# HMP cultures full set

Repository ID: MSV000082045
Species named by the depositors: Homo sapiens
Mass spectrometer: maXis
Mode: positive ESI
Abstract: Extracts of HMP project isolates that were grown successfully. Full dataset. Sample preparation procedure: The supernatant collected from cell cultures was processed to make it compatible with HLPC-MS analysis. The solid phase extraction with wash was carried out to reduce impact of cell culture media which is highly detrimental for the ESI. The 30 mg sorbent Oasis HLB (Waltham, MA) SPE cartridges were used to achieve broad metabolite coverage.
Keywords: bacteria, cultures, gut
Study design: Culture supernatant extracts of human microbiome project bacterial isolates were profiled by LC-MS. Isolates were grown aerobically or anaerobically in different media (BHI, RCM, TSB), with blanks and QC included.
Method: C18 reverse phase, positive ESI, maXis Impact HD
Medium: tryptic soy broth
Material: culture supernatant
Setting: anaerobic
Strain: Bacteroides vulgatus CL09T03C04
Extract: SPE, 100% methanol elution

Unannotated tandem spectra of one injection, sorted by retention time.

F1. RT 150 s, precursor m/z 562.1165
104.020 <12>
130.046 <10>
141.022 <3>
157.048 <2>
175.054 <6>
185.035 <9>
203.040 <8>
229.084 <100>
230.086 <12>
316.035 <9>
360.085 <16>
361.087 <3>
562.118 <4>

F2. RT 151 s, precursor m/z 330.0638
84.015 <20>
86.067 <11>
102.021 <10>
116.031 <17>
120.040 <61>
130.007 <9>
141.057 <12>
143.068 <40>
148.011 <31>
169.039 <12>
171.057 <27>
194.059 <18>
217.062 <50>
227.025 <15>
229.075 <10>
245.033 <100>
246.040 <8>
268.078 <38>

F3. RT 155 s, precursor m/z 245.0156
98.015 <11>
120.025 <50>
121.027 <5>
125.013 <1>
126.020 <2>
130.989 <1>
137.007 <1>
152.995 <5>
154.003 <29>
155.004 <3>
172.032 <5>
217.034 <7>
218.035 <1>
245.016 <100>

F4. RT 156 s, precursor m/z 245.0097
98.012 <7>
103.003 <1>
120.022 <39>
121.025 <3>
125.010 <1>
130.986 <1>
137.003 <1>
148.003 <1>
152.992 <3>
153.999 <22>
155.000 <2>
172.028 <3>
217.029 <7>
218.032 <1>
245.010 <100>

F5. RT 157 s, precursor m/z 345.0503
86.054 <24>
110.017 <100>
111.019 <8>
116.013 <32>
137.998 <6>
165.979 <9>
178.046 <34>
183.059 <6>
206.028 <6>
211.040 <5>
217.042 <5>
223.045 <48>
224.048 <7>
229.042 <62>
230.044 <5>
234.008 <6>
251.026 <79>
252.029 <9>

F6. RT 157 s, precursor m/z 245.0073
86.054 <2>
98.011 <13>
99.012 <2>
103.005 <3>
105.019 <2>
111.970 <2>
120.021 <52>
121.021 <5>
137.001 <2>
144.016 <2>
148.006 <2>
152.990 <6>
153.998 <31>
155.002 <5>
172.026 <7>
217.027 <8>
218.029 <3>
245.008 <100>

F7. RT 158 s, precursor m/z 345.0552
86.055 <26>
110.018 <100>
111.021 <6>
116.014 <38>
137.999 <5>
165.981 <9>
178.048 <30>
183.061 <6>
206.031 <5>
211.043 <6>
217.046 <7>
223.048 <56>
224.051 <7>
229.045 <74>
230.046 <8>
234.011 <5>
251.030 <91>
252.032 <13>

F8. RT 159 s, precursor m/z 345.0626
86.057 <41>
110.021 <100>
111.023 <12>
116.017 <75>
138.003 <12>
165.983 <18>
178.051 <45>
183.066 <13>
206.034 <7>
211.047 <7>
217.047 <6>
223.053 <68>
229.049 <88>
230.056 <7>
234.015 <17>
251.036 <97>
252.038 <11>
319.074 <7>

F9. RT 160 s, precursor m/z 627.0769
116.019 <4>
120.028 <9>
127.031 <18>
155.014 <32>
183.070 <6>
217.039 <20>
229.055 <54>
230.014 <5>
230.059 <7>
244.023 <6>
245.021 <13>
286.051 <17>
360.037 <4>
383.062 <96>
384.065 <20>
399.027 <6>
530.065 <8>
627.076 <100>

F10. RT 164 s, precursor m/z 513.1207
84.017 <26>
86.068 <18>
101.038 <20>
118.047 <36>
120.041 <54>
126.014 <19>
169.079 <36>
171.094 <30>
195.051 <24>
197.065 <33>
199.044 <42>
217.063 <51>
227.030 <56>
245.037 <100>
342.073 <39>
344.071 <85>
455.118 <27>
486.114 <17>

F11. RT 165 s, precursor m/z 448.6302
84.019 <30>
86.071 <37>
98.030 <8>
101.040 <22>
116.035 <100>
117.039 <8>
120.045 <42>
126.016 <10>
167.069 <9>
171.098 <62>
195.056 <14>
197.071 <8>
199.084 <16>
217.068 <25>
227.034 <28>
229.083 <10>
245.053 <13>
342.079 <25>

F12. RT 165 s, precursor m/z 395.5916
86.071 <54>
116.036 <33>
120.044 <56>
130.027 <20>
136.035 <95>
145.033 <43>
217.032 <34>
217.068 <37>
229.028 <32>
229.086 <100>
233.059 <34>
239.060 <18>
245.051 <42>
261.045 <25>
267.091 <19>
302.060 <20>
383.111 <22>
394.058 <23>

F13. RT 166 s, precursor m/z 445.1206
116.038 <8>
120.047 <12>
127.051 <13>
136.038 <100>
137.042 <7>
155.038 <17>
217.073 <26>
229.091 <61>
230.094 <8>
235.079 <55>
236.082 <10>
245.060 <23>
263.066 <17>
286.096 <12>
383.122 <64>
384.126 <12>
399.092 <32>
400.095 <7>

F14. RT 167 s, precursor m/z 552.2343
86.074 <18>
116.042 <4>
120.049 <5>
126.023 <5>
183.102 <26>
184.107 <4>
200.087 <6>
211.091 <38>
212.098 <4>
229.096 <100>
230.053 <6>
230.098 <13>
324.144 <28>
326.123 <4>
342.151 <15>
439.178 <9>
440.182 <4>
552.234 <90>

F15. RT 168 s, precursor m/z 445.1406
86.075 <8>
120.052 <9>
127.056 <13>
136.044 <100>
137.046 <9>
155.045 <17>
217.083 <24>
229.102 <60>
230.105 <6>
235.090 <57>
236.092 <7>
245.071 <21>
263.079 <17>
286.110 <14>
383.140 <57>
384.143 <10>
399.110 <31>
400.113 <9>

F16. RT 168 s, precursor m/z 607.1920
86.076 <9>
116.042 <7>
120.053 <9>
136.043 <20>
155.046 <12>
183.107 <13>
185.122 <10>
213.037 <10>
213.110 <7>
217.084 <14>
229.102 <10>
230.060 <100>
231.062 <8>
245.070 <8>
326.134 <7>
337.145 <6>
365.134 <9>
594.184 <8>

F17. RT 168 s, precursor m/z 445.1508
86.079 <10>
119.024 <11>
120.055 <14>
127.059 <18>
136.047 <100>
155.048 <22>
217.088 <27>
229.106 <70>
235.095 <64>
236.096 <9>
245.077 <21>
263.085 <15>
286.115 <16>
360.117 <7>
383.147 <64>
384.151 <14>
399.118 <35>
400.118 <9>

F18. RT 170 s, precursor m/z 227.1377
86.081 <62>
108.061 <2>
114.071 <9>
115.077 <1>
140.084 <2>
153.079 <2>
154.134 <14>
164.115 <1>
180.070 <2>
181.046 <1>
181.071 <2>
182.123 <21>
183.123 <2>
199.146 <14>
200.148 <3>
227.138 <100>

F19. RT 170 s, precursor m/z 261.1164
86.082 <19>
91.041 <3>
103.037 <6>
105.052 <3>
113.016 <4>
114.022 <5>
114.071 <4>
120.060 <100>
121.063 <5>
132.060 <2>
170.077 <4>
188.114 <18>
189.112 <2>
216.103 <14>
233.127 <18>
234.128 <2>
261.117 <81>

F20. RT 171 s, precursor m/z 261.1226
86.084 <27>
91.041 <5>
103.038 <3>
105.055 <8>
113.018 <11>
114.027 <6>
114.075 <10>
117.052 <2>
120.063 <100>
121.066 <9>
132.058 <3>
144.056 <2>
188.116 <22>
189.118 <3>
216.107 <12>
233.131 <28>
234.135 <3>
261.123 <74>

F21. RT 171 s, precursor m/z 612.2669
120.063 <37>
169.109 <18>
171.125 <52>
174.042 <76>
195.085 <20>
197.101 <22>
199.080 <23>
199.116 <90>
217.102 <33>
227.071 <35>
245.081 <70>
259.118 <26>
287.109 <60>
298.170 <26>
342.132 <31>
344.133 <100>
455.198 <19>
583.239 <46>

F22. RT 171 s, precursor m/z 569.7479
86.083 <55>
120.063 <56>
126.036 <18>
132.082 <18>
171.125 <31>
183.123 <18>
184.047 <22>
185.139 <27>
195.086 <40>
213.129 <41>
217.103 <63>
227.070 <22>
229.122 <39>
245.080 <100>
246.082 <18>
342.134 <40>
358.149 <26>
455.200 <24>

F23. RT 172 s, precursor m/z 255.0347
91.044 <1>
115.038 <2>
119.039 <2>
137.008 <7>
152.043 <3>
153.048 <3>
157.053 <2>
165.054 <2>
171.057 <2>
181.045 <8>
184.029 <2>
185.037 <2>
199.049 <13>
200.052 <2>
226.033 <2>
227.043 <11>
237.021 <2>
255.035 <100>

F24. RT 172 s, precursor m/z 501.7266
86.086 <40>
116.056 <9>
120.066 <20>
127.071 <10>
136.059 <55>
155.064 <21>
183.128 <9>
185.143 <45>
213.136 <43>
217.106 <35>
229.127 <100>
230.131 <15>
245.098 <17>
286.142 <20>
376.177 <10>
383.182 <48>
384.186 <13>
399.155 <26>

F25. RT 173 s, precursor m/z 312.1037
128.048 <8>
129.057 <10>
146.047 <8>
156.065 <39>
167.057 <6>
168.065 <19>
169.066 <6>
180.064 <7>
188.051 <6>
193.071 <6>
194.080 <13>
194.098 <10>
222.070 <6>
223.068 <7>
265.130 <5>
295.079 <57>
296.082 <11>
312.103 <100>

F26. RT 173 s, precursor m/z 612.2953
120.069 <37>
171.132 <47>
174.050 <70>
183.133 <26>
199.086 <31>
199.125 <87>
217.114 <24>
227.081 <50>
229.129 <37>
230.093 <45>
245.094 <42>
259.131 <32>
287.123 <51>
298.182 <34>
342.149 <26>
344.149 <100>
345.153 <25>
583.267 <32>

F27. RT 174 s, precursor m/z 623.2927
86.090 <12>
120.072 <10>
167.069 <6>
183.136 <6>
212.088 <19>
213.146 <5>
217.116 <9>
229.138 <100>
230.142 <13>
245.102 <5>
281.129 <20>
309.123 <9>
326.182 <6>
344.154 <5>
395.162 <18>
440.218 <15>
606.267 <28>
607.271 <7>

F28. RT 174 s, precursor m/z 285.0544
118.030 <2>
119.039 <2>
129.060 <2>
131.039 <2>
157.055 <3>
168.042 <3>
169.059 <3>
170.086 <2>
185.044 <4>
186.062 <4>
186.134 <2>
197.044 <8>
213.036 <6>
229.071 <6>
242.039 <15>
253.038 <2>
270.032 <28>
285.054 <100>

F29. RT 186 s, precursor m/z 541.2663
116.071 <15>
152.070 <23>
154.122 <20>
180.102 <69>
181.106 <9>
182.114 <11>
195.150 <24>
215.145 <8>
223.145 <100>
224.147 <17>
229.154 <10>
233.142 <8>
251.140 <99>
252.145 <13>
279.135 <72>
280.136 <12>
376.188 <11>
541.268 <16>

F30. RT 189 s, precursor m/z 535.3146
86.096 <3>
124.077 <3>
152.106 <4>
180.102 <48>
181.105 <6>
182.117 <20>
194.118 <24>
195.123 <4>
196.170 <13>
237.197 <17>
265.192 <43>
266.197 <8>
293.187 <100>
294.189 <16>
321.182 <27>
322.186 <5>
418.238 <5>
535.315 <10>
